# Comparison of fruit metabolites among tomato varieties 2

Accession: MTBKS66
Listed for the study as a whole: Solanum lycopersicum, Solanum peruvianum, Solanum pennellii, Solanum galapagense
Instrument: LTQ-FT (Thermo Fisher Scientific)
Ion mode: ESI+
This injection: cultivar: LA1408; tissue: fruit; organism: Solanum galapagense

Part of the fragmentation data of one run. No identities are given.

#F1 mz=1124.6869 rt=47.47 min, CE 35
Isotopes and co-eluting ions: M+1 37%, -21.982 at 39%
| m/z | rel. int. |
|---|---|
| 863.348 | 2 |
| 864.419 | 3 |
| 898.550 | 2 |
| 899.569 | 2 |
| 948.563 | 1 |
| 949.567 | 1 |
| 994.544 | 4 |
| 995.595 | 7 |
| 1037.702 | 2 |
| 1038.576 | 3 |
| 1062.689 | 1 |
| 1065.639 | 48 |
| 1066.615 | 100 |
| 1067.642 | 3 |
| 1095.645 | 2 |
| 1096.581 | 4 |
| 1105.812 | 15 |
| 1106.674 | 20 |

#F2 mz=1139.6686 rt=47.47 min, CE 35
| m/z | rel. int. |
|---|---|
| 914.488 | 2 |
| 1010.502 | 4 |
| 1053.522 | 3 |
| 1081.514 | 100 |
| 1082.473 | 3 |
| 1111.570 | 3 |
| 1121.589 | 39 |

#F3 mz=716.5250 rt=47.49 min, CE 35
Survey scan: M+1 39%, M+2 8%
| m/z | rel. int. |
|---|---|
| 575.434 | 100 |

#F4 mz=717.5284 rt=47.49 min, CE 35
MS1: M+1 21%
| m/z | rel. int. |
|---|---|
| 575.591 | 11 |
| 576.487 | 100 |

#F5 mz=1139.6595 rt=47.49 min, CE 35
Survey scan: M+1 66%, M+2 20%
| m/z | rel. int. |
|---|---|
| 879.457 | 1 |
| 914.477 | 2 |
| 1010.574 | 4 |
| 1053.621 | 3 |
| 1081.521 | 100 |
| 1082.507 | 3 |
| 1111.571 | 3 |
| 1121.563 | 40 |

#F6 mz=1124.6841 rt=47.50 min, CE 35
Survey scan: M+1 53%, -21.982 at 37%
| m/z | rel. int. |
|---|---|
| 863.581 | 1 |
| 864.521 | 2 |
| 899.496 | 2 |
| 949.615 | 1 |
| 994.474 | 1 |
| 995.550 | 7 |
| 1038.522 | 5 |
| 1062.680 | 2 |
| 1065.832 | 27 |
| 1066.635 | 100 |
| 1067.685 | 3 |
| 1096.647 | 3 |
| 1106.555 | 32 |
| 1107.594 | 1 |

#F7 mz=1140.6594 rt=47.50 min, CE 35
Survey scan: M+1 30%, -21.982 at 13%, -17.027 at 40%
| m/z | rel. int. |
|---|---|
| 914.492 | 2 |
| 915.442 | 1 |
| 1010.634 | 2 |
| 1011.531 | 3 |
| 1053.717 | 2 |
| 1054.614 | 3 |
| 1081.591 | 49 |
| 1082.568 | 100 |
| 1083.555 | 1 |
| 1111.608 | 1 |
| 1112.489 | 3 |
| 1121.573 | 16 |
| 1122.551 | 42 |

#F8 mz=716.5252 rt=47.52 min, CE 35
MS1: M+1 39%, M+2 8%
| m/z | rel. int. |
|---|---|
| 575.388 | 100 |

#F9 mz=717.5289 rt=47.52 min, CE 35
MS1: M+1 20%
| m/z | rel. int. |
|---|---|
| 576.357 | 100 |

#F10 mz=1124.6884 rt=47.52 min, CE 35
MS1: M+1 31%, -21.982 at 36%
| m/z | rel. int. |
|---|---|
| 863.507 | 2 |
| 864.473 | 2 |
| 898.833 | 1 |
| 949.650 | 1 |
| 994.548 | 3 |
| 995.576 | 7 |
| 1037.705 | 2 |
| 1038.682 | 3 |
| 1062.621 | 2 |
| 1065.575 | 49 |
| 1066.579 | 100 |
| 1067.583 | 4 |
| 1095.627 | 2 |
| 1096.602 | 4 |
| 1105.837 | 15 |
| 1106.670 | 21 |
| 1107.809 | 1 |

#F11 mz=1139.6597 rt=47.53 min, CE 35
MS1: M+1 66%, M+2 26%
| m/z | rel. int. |
|---|---|
| 914.500 | 1 |
| 1010.486 | 4 |
| 1053.520 | 4 |
| 1081.515 | 100 |
| 1082.556 | 3 |
| 1111.561 | 3 |
| 1121.571 | 38 |
| 1122.604 | 1 |

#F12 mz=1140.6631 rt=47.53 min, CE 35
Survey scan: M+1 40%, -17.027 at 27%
| m/z | rel. int. |
|---|---|
| 915.464 | 1 |
| 1010.483 | 1 |
| 1011.559 | 4 |
| 1054.657 | 3 |
| 1081.662 | 35 |
| 1082.582 | 100 |
| 1083.542 | 2 |
| 1112.621 | 3 |
| 1121.704 | 13 |
| 1122.621 | 40 |

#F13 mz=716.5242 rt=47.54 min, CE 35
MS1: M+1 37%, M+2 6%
| m/z | rel. int. |
|---|---|
| 575.450 | 100 |

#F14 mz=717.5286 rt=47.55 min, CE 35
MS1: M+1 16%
| m/z | rel. int. |
|---|---|
| 576.355 | 100 |

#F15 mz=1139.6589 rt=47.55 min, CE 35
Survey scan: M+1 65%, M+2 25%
| m/z | rel. int. |
|---|---|
| 1010.531 | 4 |
| 1053.550 | 3 |
| 1081.583 | 100 |
| 1082.607 | 3 |
| 1111.613 | 3 |
| 1121.610 | 39 |
| 1122.590 | 2 |

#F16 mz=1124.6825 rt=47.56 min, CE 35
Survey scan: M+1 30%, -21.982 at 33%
| m/z | rel. int. |
|---|---|
| 863.462 | 1 |
| 864.472 | 2 |
| 899.592 | 1 |
| 949.610 | 1 |
| 994.761 | 3 |
| 995.626 | 7 |
| 1038.138 | 2 |
| 1038.790 | 3 |
| 1062.856 | 2 |
| 1065.815 | 25 |
| 1066.642 | 100 |
| 1067.742 | 2 |
| 1096.545 | 3 |
| 1105.888 | 4 |
| 1106.649 | 23 |
| 1107.649 | 1 |

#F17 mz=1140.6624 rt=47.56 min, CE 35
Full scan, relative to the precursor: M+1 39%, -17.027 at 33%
| m/z | rel. int. |
|---|---|
| 914.420 | 1 |
| 915.522 | 1 |
| 1010.449 | 3 |
| 1011.554 | 3 |
| 1053.710 | 2 |
| 1054.619 | 2 |
| 1081.539 | 60 |
| 1082.581 | 100 |
| 1083.566 | 1 |
| 1111.390 | 2 |
| 1112.658 | 3 |
| 1121.607 | 21 |
| 1122.562 | 37 |

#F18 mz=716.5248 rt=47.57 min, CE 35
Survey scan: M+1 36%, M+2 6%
| m/z | rel. int. |
|---|---|
| 575.428 | 100 |

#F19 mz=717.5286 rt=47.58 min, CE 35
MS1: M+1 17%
| m/z | rel. int. |
|---|---|
| 575.657 | 17 |
| 576.505 | 100 |

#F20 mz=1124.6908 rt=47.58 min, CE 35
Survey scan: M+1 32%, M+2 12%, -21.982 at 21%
| m/z | rel. int. |
|---|---|
| 863.447 | 1 |
| 864.449 | 2 |
| 899.592 | 2 |
| 949.778 | 1 |
| 994.458 | 2 |
| 995.573 | 8 |
| 1037.690 | 2 |
| 1038.567 | 3 |
| 1062.761 | 2 |
| 1065.589 | 31 |
| 1066.587 | 100 |
| 1067.516 | 3 |
| 1095.843 | 1 |
| 1096.671 | 3 |
| 1105.753 | 9 |
| 1106.618 | 24 |

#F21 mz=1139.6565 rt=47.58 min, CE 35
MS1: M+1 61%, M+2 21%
| m/z | rel. int. |
|---|---|
| 879.579 | 1 |
| 914.516 | 1 |
| 1010.514 | 5 |
| 1053.504 | 3 |
| 1081.544 | 100 |
| 1082.539 | 3 |
| 1111.521 | 3 |
| 1121.556 | 39 |

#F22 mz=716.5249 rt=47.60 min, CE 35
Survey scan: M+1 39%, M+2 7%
| m/z | rel. int. |
|---|---|
| 575.419 | 100 |

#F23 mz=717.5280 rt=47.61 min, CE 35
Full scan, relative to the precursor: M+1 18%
| m/z | rel. int. |
|---|---|
| 576.366 | 100 |

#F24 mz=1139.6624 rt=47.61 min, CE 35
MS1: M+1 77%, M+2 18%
| m/z | rel. int. |
|---|---|
| 914.449 | 1 |
| 1010.456 | 4 |
| 1053.709 | 2 |
| 1081.576 | 100 |
| 1082.500 | 3 |
| 1111.648 | 3 |
| 1121.534 | 40 |
| 1122.598 | 1 |

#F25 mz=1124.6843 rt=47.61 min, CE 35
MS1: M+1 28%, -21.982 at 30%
| m/z | rel. int. |
|---|---|
| 863.549 | 2 |
| 864.540 | 2 |
| 898.531 | 2 |
| 899.637 | 1 |
| 948.534 | 1 |
| 949.626 | 1 |
| 994.573 | 6 |
| 995.658 | 6 |
| 1037.661 | 3 |
| 1038.664 | 4 |
| 1061.622 | 1 |
| 1062.623 | 2 |
| 1065.573 | 84 |
| 1066.595 | 100 |
| 1067.603 | 2 |
| 1095.752 | 3 |
| 1096.743 | 3 |
| 1105.632 | 19 |
| 1106.632 | 25 |

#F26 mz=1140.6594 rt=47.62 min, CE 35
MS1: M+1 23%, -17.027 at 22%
| m/z | rel. int. |
|---|---|
| 915.509 | 1 |
| 1010.483 | 2 |
| 1011.594 | 5 |
| 1053.592 | 1 |
| 1054.655 | 3 |
| 1081.571 | 50 |
| 1082.565 | 100 |
| 1083.578 | 2 |
| 1111.589 | 1 |
| 1112.695 | 2 |
| 1121.717 | 21 |
| 1122.625 | 37 |

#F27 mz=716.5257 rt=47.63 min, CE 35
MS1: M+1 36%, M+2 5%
| m/z | rel. int. |
|---|---|
| 575.431 | 100 |

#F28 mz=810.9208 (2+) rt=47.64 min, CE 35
| m/z | rel. int. |
|---|---|
| 308.276 | 5 |
| 439.216 | 4 |
| 456.142 | 3 |
| 666.019 | 24 |
| 666.856 | 4 |
| 671.416 | 3 |
| 680.061 | 91 |
| 680.943 | 8 |
| 722.582 | 29 |
| 723.521 | 3 |
| 727.641 | 7 |
| 728.404 | 4 |
| 736.326 | 100 |
| 736.961 | 94 |
| 780.094 | 3 |
| 787.827 | 16 |
| 788.519 | 19 |
| 793.166 | 18 |
| 793.951 | 4 |
| 801.635 | 5 |
| 994.380 | 7 |
| 1065.479 | 18 |
| 1066.461 | 5 |
| 1164.526 | 31 |
| 1165.527 | 17 |
| 1166.667 | 3 |
| 1221.495 | 13 |
| 1222.512 | 5 |

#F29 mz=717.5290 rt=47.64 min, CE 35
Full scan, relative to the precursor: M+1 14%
| m/z | rel. int. |
|---|---|
| 575.648 | 17 |
| 576.468 | 100 |

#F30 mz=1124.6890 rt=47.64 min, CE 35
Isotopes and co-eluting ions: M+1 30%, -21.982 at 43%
| m/z | rel. int. |
|---|---|
| 863.539 | 2 |
| 864.565 | 2 |
| 899.627 | 2 |
| 994.688 | 3 |
| 995.606 | 6 |
| 1037.625 | 1 |
| 1038.583 | 3 |
| 1062.722 | 2 |
| 1065.577 | 30 |
| 1066.599 | 100 |
| 1067.693 | 3 |
| 1095.751 | 1 |
| 1096.754 | 4 |
| 1105.805 | 8 |
| 1106.658 | 24 |

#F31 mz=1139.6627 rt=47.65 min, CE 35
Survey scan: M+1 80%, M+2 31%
| m/z | rel. int. |
|---|---|
| 879.342 | 1 |
| 914.522 | 1 |
| 1010.527 | 3 |
| 1053.604 | 3 |
| 1081.516 | 100 |
| 1082.569 | 3 |
| 1111.531 | 2 |
| 1121.601 | 41 |
| 1122.523 | 1 |

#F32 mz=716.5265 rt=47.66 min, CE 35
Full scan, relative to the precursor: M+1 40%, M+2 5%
| m/z | rel. int. |
|---|---|
| 575.438 | 100 |

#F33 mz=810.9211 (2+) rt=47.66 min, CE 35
| m/z | rel. int. |
|---|---|
| 308.210 | 2 |
| 421.225 | 2 |
| 456.204 | 2 |
| 665.737 | 7 |
| 666.387 | 7 |
| 680.047 | 47 |
| 681.044 | 5 |
| 722.514 | 12 |
| 723.436 | 2 |
| 727.721 | 4 |
| 728.511 | 2 |
| 736.551 | 100 |
| 737.531 | 7 |
| 780.183 | 2 |
| 787.827 | 7 |
| 788.553 | 11 |
| 792.731 | 2 |
| 793.555 | 7 |
| 801.740 | 3 |
| 994.404 | 4 |
| 1065.457 | 9 |
| 1066.485 | 5 |
| 1147.439 | 2 |
| 1164.465 | 19 |
| 1165.499 | 9 |
| 1166.485 | 2 |
| 1221.519 | 7 |
| 1222.552 | 5 |

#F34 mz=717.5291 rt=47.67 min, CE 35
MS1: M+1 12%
| m/z | rel. int. |
|---|---|
| 576.356 | 100 |

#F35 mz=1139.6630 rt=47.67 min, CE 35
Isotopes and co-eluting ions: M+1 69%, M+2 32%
| m/z | rel. int. |
|---|---|
| 914.423 | 2 |
| 1010.484 | 4 |
| 1053.532 | 3 |
| 1081.582 | 100 |
| 1082.520 | 3 |
| 1111.517 | 2 |
| 1121.547 | 36 |
| 1122.510 | 1 |

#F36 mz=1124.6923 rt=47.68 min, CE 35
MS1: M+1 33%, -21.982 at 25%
| m/z | rel. int. |
|---|---|
| 864.456 | 2 |
| 898.593 | 1 |
| 899.555 | 1 |
| 949.612 | 1 |
| 994.782 | 4 |
| 995.689 | 5 |
| 1037.674 | 2 |
| 1038.635 | 3 |
| 1062.751 | 2 |
| 1065.587 | 32 |
| 1066.594 | 100 |
| 1067.564 | 3 |
| 1095.564 | 1 |
| 1096.675 | 4 |
| 1105.768 | 8 |
| 1106.642 | 21 |

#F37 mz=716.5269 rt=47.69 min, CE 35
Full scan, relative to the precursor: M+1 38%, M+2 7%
| m/z | rel. int. |
|---|---|
| 575.427 | 100 |

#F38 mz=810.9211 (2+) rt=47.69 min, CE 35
| m/z | rel. int. |
|---|---|
| 308.155 | 2 |
| 456.151 | 2 |
| 555.308 | 2 |
| 666.038 | 13 |
| 666.881 | 2 |
| 671.053 | 2 |
| 680.100 | 50 |
| 681.603 | 1 |
| 722.350 | 6 |
| 722.994 | 10 |
| 727.742 | 5 |
| 736.557 | 100 |
| 737.402 | 14 |
| 780.317 | 2 |
| 787.782 | 7 |
| 788.573 | 13 |
| 793.060 | 10 |
| 793.898 | 5 |
| 801.871 | 2 |
| 994.311 | 4 |
| 995.475 | 2 |
| 1065.468 | 9 |
| 1066.477 | 3 |
| 1164.508 | 19 |
| 1165.453 | 8 |
| 1166.405 | 3 |
| 1221.451 | 9 |
| 1222.486 | 6 |

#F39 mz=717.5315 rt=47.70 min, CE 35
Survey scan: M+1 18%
| m/z | rel. int. |
|---|---|
| 575.921 | 42 |
| 576.541 | 100 |

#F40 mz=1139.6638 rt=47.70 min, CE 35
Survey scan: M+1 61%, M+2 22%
| m/z | rel. int. |
|---|---|
| 914.456 | 2 |
| 1010.459 | 5 |
| 1053.513 | 4 |
| 1077.709 | 1 |
| 1081.549 | 100 |
| 1082.694 | 3 |
| 1111.547 | 4 |
| 1121.571 | 42 |

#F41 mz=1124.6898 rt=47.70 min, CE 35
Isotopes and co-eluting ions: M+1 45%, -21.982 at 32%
| m/z | rel. int. |
|---|---|
| 863.550 | 2 |
| 864.505 | 2 |
| 898.568 | 2 |
| 899.567 | 1 |
| 994.631 | 6 |
| 995.585 | 6 |
| 1037.603 | 2 |
| 1038.619 | 4 |
| 1061.672 | 1 |
| 1062.685 | 2 |
| 1065.602 | 84 |
| 1066.596 | 100 |
| 1067.534 | 3 |
| 1095.614 | 4 |
| 1096.640 | 4 |
| 1105.623 | 20 |
| 1106.603 | 24 |

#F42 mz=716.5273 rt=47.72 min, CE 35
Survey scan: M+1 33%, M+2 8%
| m/z | rel. int. |
|---|---|
| 575.428 | 100 |

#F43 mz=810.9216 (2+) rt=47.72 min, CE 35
| m/z | rel. int. |
|---|---|
| 308.205 | 3 |
| 407.153 | 2 |
| 421.208 | 2 |
| 439.320 | 2 |
| 456.246 | 2 |
| 538.267 | 2 |
| 666.042 | 13 |
| 666.937 | 2 |
| 680.135 | 60 |
| 722.627 | 15 |
| 723.388 | 2 |
| 728.043 | 8 |
| 736.545 | 100 |
| 737.412 | 11 |
| 787.864 | 12 |
| 788.472 | 9 |
| 793.210 | 6 |
| 793.954 | 5 |
| 801.565 | 3 |
| 994.403 | 4 |
| 1065.437 | 8 |
| 1066.480 | 4 |
| 1164.509 | 19 |
| 1165.576 | 8 |
| 1166.662 | 2 |
| 1221.545 | 7 |
| 1222.563 | 5 |
| 1223.603 | 2 |

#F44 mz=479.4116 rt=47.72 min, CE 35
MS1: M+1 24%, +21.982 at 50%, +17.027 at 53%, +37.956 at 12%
| m/z | rel. int. |
|---|---|
| 147.076 | 7 |
| 271.143 | 5 |
| 313.260 | 6 |
| 319.210 | 6 |
| 338.325 | 13 |
| 338.994 | 3 |
| 351.233 | 6 |
| 375.170 | 21 |
| 394.986 | 4 |
| 411.969 | 4 |
| 418.164 | 6 |
| 419.421 | 4 |
| 420.396 | 6 |
| 421.144 | 7 |
| 429.296 | 6 |
| 433.398 | 6 |
| 438.107 | 71 |
| 443.254 | 22 |
| 449.226 | 8 |
| 452.788 | 7 |
| 454.653 | 5 |
| 455.354 | 5 |
| 456.274 | 7 |
| 459.303 | 68 |
| 460.203 | 19 |
| 461.272 | 100 |
| 462.304 | 6 |
| 463.175 | 7 |

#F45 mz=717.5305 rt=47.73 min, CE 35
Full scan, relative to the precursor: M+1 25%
| m/z | rel. int. |
|---|---|
| 576.344 | 100 |

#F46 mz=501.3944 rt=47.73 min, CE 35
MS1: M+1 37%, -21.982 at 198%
| m/z | rel. int. |
|---|---|
| 156.999 | 1 |
| 194.164 | 4 |
| 203.116 | 1 |
| 262.180 | 5 |
| 321.290 | 5 |
| 341.421 | 2 |
| 359.773 | 3 |
| 361.925 | 1 |
| 380.688 | 2 |
| 409.277 | 3 |
| 411.228 | 2 |
| 427.858 | 2 |
| 443.304 | 7 |
| 454.744 | 2 |
| 457.429 | 2 |
| 483.338 | 100 |

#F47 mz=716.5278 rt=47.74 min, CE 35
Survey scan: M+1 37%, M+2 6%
| m/z | rel. int. |
|---|---|
| 575.442 | 100 |

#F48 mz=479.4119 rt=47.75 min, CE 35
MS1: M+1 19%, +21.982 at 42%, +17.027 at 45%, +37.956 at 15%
| m/z | rel. int. |
|---|---|
| 176.944 | 5 |
| 196.930 | 4 |
| 267.189 | 3 |
| 291.249 | 6 |
| 321.123 | 15 |
| 328.982 | 2 |
| 331.248 | 3 |
| 334.269 | 5 |
| 342.180 | 3 |
| 351.326 | 10 |
| 375.240 | 12 |
| 381.464 | 7 |
| 389.402 | 5 |
| 393.147 | 3 |
| 394.774 | 9 |
| 399.807 | 4 |
| 437.414 | 3 |
| 438.051 | 27 |
| 443.075 | 33 |
| 451.462 | 5 |
| 453.184 | 5 |
| 453.975 | 4 |
| 454.995 | 13 |
| 459.340 | 61 |
| 461.082 | 100 |
| 462.263 | 13 |
| 470.951 | 2 |
| 477.137 | 21 |

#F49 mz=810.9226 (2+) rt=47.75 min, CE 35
| m/z | rel. int. |
|---|---|
| 308.235 | 2 |
| 421.240 | 2 |
| 439.267 | 2 |
| 456.135 | 3 |
| 538.345 | 2 |
| 666.079 | 9 |
| 666.873 | 3 |
| 671.290 | 1 |
| 680.059 | 46 |
| 680.924 | 4 |
| 722.609 | 14 |
| 727.699 | 5 |
| 728.365 | 2 |
| 736.563 | 100 |
| 737.418 | 10 |
| 788.034 | 19 |
| 789.036 | 3 |
| 793.200 | 10 |
| 794.073 | 1 |
| 801.555 | 3 |
| 994.419 | 3 |
| 1065.413 | 7 |
| 1066.523 | 4 |
| 1164.532 | 19 |
| 1165.515 | 10 |
| 1166.384 | 2 |
| 1221.596 | 10 |
| 1222.623 | 3 |

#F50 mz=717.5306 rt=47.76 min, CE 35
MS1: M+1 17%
| m/z | rel. int. |
|---|---|
| 576.331 | 100 |

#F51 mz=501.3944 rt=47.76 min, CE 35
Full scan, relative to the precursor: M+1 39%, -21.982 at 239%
| m/z | rel. int. |
|---|---|
| 194.175 | 5 |
| 259.145 | 1 |
| 262.165 | 1 |
| 319.246 | 2 |
| 350.094 | 2 |
| 373.152 | 2 |
| 405.342 | 1 |
| 411.072 | 3 |
| 443.347 | 1 |
| 444.475 | 1 |
| 483.336 | 100 |
| 484.328 | 6 |
